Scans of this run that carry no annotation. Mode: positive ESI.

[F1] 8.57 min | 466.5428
  466.537(100)
  195.123(6)
  97.103(5)
  443.772(5)
  443.275(4)
  464.238(4)
  139.112(4)
  300.066(4)
  432.351(3)
  353.213(3)

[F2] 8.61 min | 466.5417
  466.537(100)
  126.023(15)
  242.287(4)
  407.188(4)
  157.103(3)
  166.062(3)
  316.177(3)
  89.059(3)
  290.136(3)
  157.124(3)

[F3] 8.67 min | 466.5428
  460.973(100)
  226.049(83)
  126.022(78)
  180.075(76)
  239.150(73)
  117.117(71)
  161.130(71)
  277.053(68)
  464.295(63)
  168.060(59)

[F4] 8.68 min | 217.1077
  203.052(100)
  199.123(83)

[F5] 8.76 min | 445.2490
  443.304(100)
  399.236(59)
  365.365(41)
  221.122(37)
  223.068(36)
  312.309(32)
  307.255(31)
  189.161(30)
  145.903(27)
  429.085(27)

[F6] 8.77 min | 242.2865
  242.284(100)
  181.042(3)
  85.099(2)
  240.244(2)
  124.074(2)
  136.977(2)
  167.143(2)

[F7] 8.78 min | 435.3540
  98.984(100)
  116.995(13)
  433.305(13)
  267.173(11)
  229.000(8)
  435.352(7)
  194.995(6)
  196.974(5)
  268.085(5)
  210.989(5)

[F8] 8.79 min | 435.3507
  98.984(100)
  433.303(12)
  116.997(8)
  267.176(6)

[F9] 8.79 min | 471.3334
  471.330(100)
  469.205(13)
  190.091(12)
  468.541(12)
  469.304(10)
  231.094(8)
  171.014(8)
  235.154(7)
  431.307(7)
  433.352(7)

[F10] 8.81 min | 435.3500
  98.983(100)
  433.303(19)
  213.007(10)
  116.998(8)
  215.007(4)

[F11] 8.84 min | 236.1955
  115.110(100)
  126.089(100)
  145.094(100)
  132.088(74)
  148.090(57)
  159.076(49)

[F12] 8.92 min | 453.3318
  453.329(100)
  187.034(51)
  99.082(9)
  188.037(9)
  98.983(8)
  311.307(8)
  436.415(8)
  393.194(8)
  258.154(8)
  284.809(8)

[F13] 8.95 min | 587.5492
  587.553(100)
  585.430(15)
  301.033(10)
  200.942(9)
  87.042(8)
  584.447(7)
  585.939(7)
  586.016(7)
  326.249(6)
  133.090(6)

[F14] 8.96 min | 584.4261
  582.862(100)
  311.294(94)
  582.547(91)
  197.082(72)
  350.244(64)
  582.362(64)
  282.281(60)
  532.895(60)
  206.137(57)
  299.301(55)

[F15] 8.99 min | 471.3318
  471.333(100)
  81.068(10)
  385.985(9)
  233.024(8)
  407.268(8)
  468.404(8)
  469.304(8)
  232.164(8)
  443.136(8)
  89.059(7)

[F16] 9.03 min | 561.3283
  310.311(100)
  282.280(77)
  309.328(16)
  559.378(14)
  299.309(9)
  281.292(7)
  327.335(7)
  283.279(4)

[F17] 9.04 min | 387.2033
  387.199(100)
  385.252(32)
  341.192(11)
  90.978(9)
  338.314(7)
  384.275(7)
  385.299(6)
  81.066(6)
  190.165(5)
  280.240(5)

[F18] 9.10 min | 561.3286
  282.279(100)
  310.311(92)
  559.376(17)
  327.342(14)
  559.523(12)
  281.296(11)
  299.303(10)
  309.328(7)
  311.312(5)
  190.899(5)

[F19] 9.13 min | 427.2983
  427.304(100)
  374.285(11)
  149.134(9)
  167.051(9)
  318.114(9)
  165.089(7)
  196.130(7)
  425.250(7)
  165.056(7)
  265.091(7)

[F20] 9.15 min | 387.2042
  387.200(100)
  385.259(34)
  385.344(10)
  224.213(8)
  111.078(7)
  117.979(6)
  137.131(6)
  342.202(5)
  385.218(5)
  341.195(5)

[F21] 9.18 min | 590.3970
  587.550(100)
  588.548(37)
  310.313(25)
  590.399(13)
  587.434(11)
  587.480(10)
  588.380(10)
  81.031(8)
  233.182(7)
  215.147(6)

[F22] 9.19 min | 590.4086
  587.550(100)
  588.548(49)
  310.310(14)
  590.402(13)
  588.398(10)
  588.895(8)
  87.044(8)
  546.177(8)
  108.086(6)
  146.100(6)

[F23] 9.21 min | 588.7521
  310.319(100)
  322.213(80)
  585.407(80)
  479.301(78)
  386.468(73)
  273.190(71)
  386.173(71)
  495.845(71)
  186.125(69)
  239.094(69)

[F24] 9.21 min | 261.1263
  177.034(100)
  246.050(76)
  245.154(60)

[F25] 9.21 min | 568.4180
  310.311(100)
  282.280(93)
  565.567(77)
  566.570(48)
  311.315(28)
  283.284(26)
  327.341(22)
  281.296(12)
  309.327(12)
  299.308(10)

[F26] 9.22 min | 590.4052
  587.550(100)
  588.555(33)
  186.126(14)
  590.403(12)
  309.322(10)
  175.139(8)
  587.709(8)
  244.161(7)
  157.084(7)
  146.117(7)

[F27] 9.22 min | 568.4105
  565.570(100)
  282.281(88)
  310.312(87)
  566.566(38)
  311.315(27)
  327.339(25)
  283.285(24)
  299.303(23)
  281.296(14)
  309.327(12)

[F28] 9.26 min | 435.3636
  98.984(100)
  116.994(19)

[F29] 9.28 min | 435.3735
  98.984(100)
  267.173(6)
  116.995(5)
  433.286(4)

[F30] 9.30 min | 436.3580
  98.984(100)
  116.995(10)

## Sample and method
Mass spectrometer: maXis
Study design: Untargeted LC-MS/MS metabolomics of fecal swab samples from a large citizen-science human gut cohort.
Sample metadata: run type: blank
Title: AmericanGut3K dataset
